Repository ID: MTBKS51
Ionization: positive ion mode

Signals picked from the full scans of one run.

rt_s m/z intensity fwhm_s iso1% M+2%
737 379.308 6.6e1 32 - -
738 454.379 7.8e1 20 35 -
738 401.291 4.7e1 11 - -
740 277.182 4.1e1 15 - -
741 141.986 4.3e1 13 - -
742 349.299 3.2e1 11 - -
743 379.300 3.1e1 5 - -
744 484.386 7.6e1 34 - -
745 165.990 3.1e1 5 - -
746 379.311 3.3e1 12 - -
748 205.090 3.7e1 9 - -
748 600.476 3.6e1 13 - -
748 158.004 7.9e1 59 - -
748 396.343 4.9e1 4 - -
749 182.970 6.6e1 20 - -
749 186.969 6.6e1 8 - -
749 113.016 3.1e1 29 - -
750 182.963 5.7e1 11 - -
750 498.400 3.9e1 5 - -
750 380.335 4.3e1 15 - -
751 512.417 4.4e1 8 - -
751 366.325 3.8e1 7 - -
752 410.355 4.1e1 13 - -
753 112.518 3.2e1 34 - -
754 498.405 3.3e1 9 - -
754 301.145 3.0e1 8 - -
755 512.426 4.2e1 3 - -
755 454.374 3.9e1 9 - -
756 468.395 3.9e1 5 - -
757 223.990 3.3e1 10 - -
758 186.967 5.3e1 5 - -
758 396.342 3.9e1 5 - -
759 184.987 6.9e1 14 - -
759 600.471 3.4e1 9 - -
759 154.970 3.0e1 5 - -
760 141.961 5.1e1 11 - -
760 151.955 3.3e1 8 - -
761 440.363 5.8e1 46 - -
763 141.988 3.2e1 5 - -
764 158.002 6.4e1 5 - -
764 454.372 3.8e1 6 - -
765 528.411 4.8e1 11 - -
766 279.159 5.6e1 10 - -
766 141.986 3.4e1 9 - -
766 279.162 4.7e1 12 - -
767 301.145 3.0e1 5 - -
767 140.997 4.2e1 23 - -
768 440.354 5.6e1 11 - -
768 205.087 5.4e1 17 - -
768 165.988 3.3e1 15 - -
768 572.445 3.0e1 14 - -
770 153.953 3.4e1 5 - -
771 512.419 5.5e1 18 - -
771 143.962 4.2e1 41 - -
772 410.359 5.0e1 8 - -
772 498.407 3.2e1 6 - -
772 528.420 4.8e1 7 - -
773 143.964 4.1e1 11 - -
774 394.344 3.2e1 5 - -
774 600.470 3.0e1 9 - -
774 468.390 5.1e1 29 - -
774 528.413 4.7e1 10 - -
774 366.319 3.1e1 10 - -
775 182.968 6.9e1 13 - -
775 542.437 3.0e1 17 - -
777 484.384 6.0e1 6 - -
777 424.370 4.3e1 4 - -
778 153.956 3.9e1 16 - -
778 380.332 3.4e1 3 - -
780 151.954 3.6e1 22 - -
781 484.391 5.9e1 2 - -
781 512.414 4.2e1 7 - -
782 335.283 3.9e1 8 - -
782 408.360 3.6e1 11 - -
783 410.357 4.8e1 6 - -
783 572.443 3.6e1 11 - -
783 182.962 7.7e1 6 - -
784 556.444 4.5e1 5 - -
784 112.519 4.0e1 28 - -
785 410.367 4.5e1 5 31 -
785 186.980 5.8e1 4 - -
786 184.989 8.2e1 8 - -
787 542.426 3.4e1 6 - -
787 484.394 4.9e1 4 - -
787 154.978 4.3e1 3 - -
787 454.375 4.1e1 25 - -
788 366.316 3.5e1 5 - -
789 484.384 6.2e1 10 - -
789 165.987 3.9e1 14 - -
789 570.462 3.6e1 14 - -
789 335.280 3.2e1 8 - -
790 101.072 5.2e1 59 - -
790 526.426 4.1e1 6 - -
790 498.405 3.5e1 13 - -
790 408.367 3.4e1 6 - -
791 141.959 3.8e1 5 16 -
791 158.005 6.9e1 37 - -
792 154.970 5.8e1 5 - -
792 424.362 4.4e1 15 - -
792 512.412 4.3e1 14 - -
792 410.368 5.4e1 5 - -
793 182.962 7.4e1 6 - -
793 186.975 7.2e1 8 - -
793 223.992 4.6e1 16 - -
793 528.421 4.3e1 8 - -
793 410.362 5.8e1 7 35 -
793 366.331 3.9e1 7 - -
794 484.391 5.3e1 5 - -
795 498.400 3.4e1 2 - -
795 223.990 5.7e1 15 - -
795 528.413 5.3e1 23 - -
795 484.384 5.1e1 4 44 -
796 396.351 5.4e1 9 - -
796 149.024 3.8e1 10 - -
796 335.284 3.4e1 6 - -
796 658.518 3.6e1 8 - -
796 422.374 3.2e1 5 - -
797 526.434 4.2e1 8 49 -
797 556.429 3.1e1 4 - -
798 154.969 3.9e1 4 - -
798 658.509 3.2e1 6 - -
799 153.956 3.4e1 4 - -
800 130.012 3.3e1 9 - -
800 422.380 3.3e1 6 - -
801 141.962 4.2e1 4 - -
802 484.392 5.7e1 10 - -
802 440.359 5.1e1 6 - -
802 468.378 4.0e1 6 - -
802 482.396 4.1e1 2 - -
804 102.509 5.5e1 122 - -
806 410.362 6.3e1 15 - -
806 151.952 3.3e1 6 - -
806 790.607 3.1e1 8 58 -
806 434.380 3.0e1 5 - -
807 182.965 8.7e1 19 - -
807 746.572 4.3e1 10 - -
807 149.028 3.8e1 3 - -
807 403.235 6.4e1 5 - -
807 425.219 4.2e1 6 - -
807 408.366 3.7e1 6 - -
808 335.279 3.3e1 6 - -
808 498.402 3.5e1 20 - -
809 141.961 4.8e1 6 - -
809 154.974 4.6e1 3 - -
809 158.968 4.6e1 4 - -
809 572.446 4.4e1 14 - -
810 658.506 3.9e1 6 - -
810 396.351 5.9e1 5 31 -
810 165.987 4.6e1 17 - -
810 102.130 3.1e1 14 - -
811 512.412 3.4e1 8 - -
811 616.477 3.3e1 4 - -
812 403.240 8.2e1 11 - -
812 153.954 4.4e1 5 - -
812 151.954 4.4e1 17 - -
814 396.347 5.3e1 3 - -
814 424.381 6.0e1 11 - -
814 878.652 3.4e1 4 - -
814 434.378 3.0e1 4 - -
815 141.986 5.9e1 21 - -
815 440.361 5.5e1 3 - -
815 158.965 4.6e1 33 - -
816 512.419 4.0e1 3 - -
816 182.969 7.8e1 4 - -
816 702.539 4.5e1 6 - -
816 878.664 3.2e1 4 - -
817 115.968 4.6e1 4 - -
818 528.422 4.7e1 14 54 -
818 422.374 4.6e1 5 - -
819 329.158 6.8e1 9 - -
819 570.460 5.7e1 14 - -
819 425.221 5.5e1 8 - -
819 528.414 5.2e1 5 - -
819 403.235 1.1e2 12 27 -
819 458.166 3.5e1 9 - -
819 102.130 3.3e1 3 - -
820 468.387 4.3e1 11 - -
820 165.986 3.3e1 6 - -
821 396.354 5.1e1 5 - -
821 512.408 3.9e1 6 - -
821 572.457 3.8e1 4 - -
821 165.988 3.5e1 3 - -
821 452.402 3.4e1 5 - -
822 408.357 4.5e1 9 - -
822 498.401 3.1e1 5 - -
823 438.393 6.4e1 14 43 -
823 223.991 6.4e1 16 - -
823 513.449 3.7e1 9 - -
823 468.393 5.4e1 4 - -
823 141.961 4.5e1 18 - -
823 396.345 4.2e1 4 - -
824 158.004 4.5e1 31 - -
824 600.482 3.4e1 7 - -
824 284.913 3.1e1 15 - -
824 790.601 5.8e1 12 - -
824 153.953 3.2e1 6 - -
825 412.392 3.7e1 6 - -
825 380.333 3.0e1 6 - -
826 448.394 3.4e1 7 - -
826 394.350 3.0e1 9 - -
